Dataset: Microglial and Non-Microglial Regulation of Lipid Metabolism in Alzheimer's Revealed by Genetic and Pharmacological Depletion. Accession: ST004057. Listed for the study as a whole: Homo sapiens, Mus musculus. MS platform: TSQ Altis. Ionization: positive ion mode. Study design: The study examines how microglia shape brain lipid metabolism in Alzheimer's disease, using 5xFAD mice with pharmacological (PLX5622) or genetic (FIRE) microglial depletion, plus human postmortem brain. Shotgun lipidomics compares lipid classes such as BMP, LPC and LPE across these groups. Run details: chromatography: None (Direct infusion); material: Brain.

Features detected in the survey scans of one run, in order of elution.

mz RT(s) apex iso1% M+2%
872.3 346 3.2e5 - -
621.5 346 3.1e5 - -
664.6 346 3.0e5 - -
620.4 346 2.9e5 - -
943.3 346 2.6e5 - -
868.0 346 2.4e5 - -
661.0 347 3.0e5 - -
948.5 347 3.0e5 - -
951.1 347 3.3e5 73 -
952.5 347 3.3e5 - -
715.3 348 3.3e5 - -
685.9 348 3.3e5 - -
630.3 348 3.2e5 - -
960.0 348 2.4e5 - -
989.5 349 3.1e5 - -
864.0 349 2.9e5 - -
623.7 349 2.3e5 - -
668.1 350 3.4e5 - -
891.8 350 3.4e5 - -
719.2 350 3.1e5 - -
900.3 350 2.9e5 - -
993.8 350 2.7e5 - -
923.9 350 2.4e5 - -
836.1 351 3.2e5 - -
620.9 351 3.1e5 - -
906.7 351 3.0e5 - -
931.9 351 3.0e5 - -
656.6 351 2.9e5 - -
973.6 351 2.8e5 97 -
942.1 351 2.6e5 - -
667.7 351 2.5e5 - -
610.9 352 3.4e5 - -
691.4 352 3.4e5 - -
905.3 352 3.3e5 - -
641.7 352 3.2e5 - -
953.6 352 2.9e5 - -
976.6 352 2.9e5 - -
705.7 352 2.9e5 - -
955.6 352 2.8e5 - -
998.8 352 2.8e5 - -
926.2 352 2.7e5 - -
949.5 352 2.6e5 - -
962.0 352 2.6e5 - -
923.3 352 2.5e5 - -
964.1 352 2.3e5 - -
852.5 352 3.4e5 - -
977.1 352 3.1e5 - -
903.6 352 2.8e5 - -
869.0 352 2.8e5 - -
664.4 352 2.8e5 - -
951.6 352 2.8e5 - -
624.4 352 2.6e5 - -
902.2 352 2.5e5 - -
984.2 352 2.4e5 - -
978.9 352 2.3e5 - -
891.5 353 3.0e5 - -
914.0 353 2.9e5 - -
916.3 353 2.9e5 - -
968.0 353 2.8e5 - -
983.6 353 2.3e5 - -
967.1 353 1.8e5 - -
623.2 354 3.4e5 - -
846.1 354 3.2e5 - -
653.0 354 3.1e5 - -
954.0 354 2.9e5 - -
878.0 354 2.7e5 - -
644.2 354 2.7e5 - -
658.4 354 2.6e5 - -
662.5 355 3.0e5 - -
883.9 355 2.8e5 - -
713.8 355 2.8e5 - -
974.2 356 3.4e5 - -
853.3 356 3.2e5 - -
602.2 356 3.2e5 - -
956.6 356 2.5e5 - -
996.3 356 2.5e5 - -
984.6 356 2.0e5 - -
919.1 356 1.7e5 - -
975.2 356 3.4e5 - -
918.7 356 2.8e5 - -
977.6 356 2.4e5 - -
706.6 356 2.1e5 - -
865.9 357 3.4e5 - -
655.5 357 3.1e5 - -
932.5 357 3.0e5 - -
671.8 357 2.8e5 - -
867.7 357 2.7e5 - -
639.9 357 2.2e5 - -
904.8 357 2.1e5 - -
873.3 358 2.9e5 - -
992.0 358 2.7e5 - -
936.7 359 3.1e5 - -
985.1 359 2.8e5 - -
950.1 359 2.6e5 - -
999.4 359 2.5e5 - -
958.6 360 2.8e5 - -
619.2 360 2.8e5 - -
918.2 360 2.6e5 - -
933.1 360 2.3e5 - -
938.7 360 2.2e5 - -
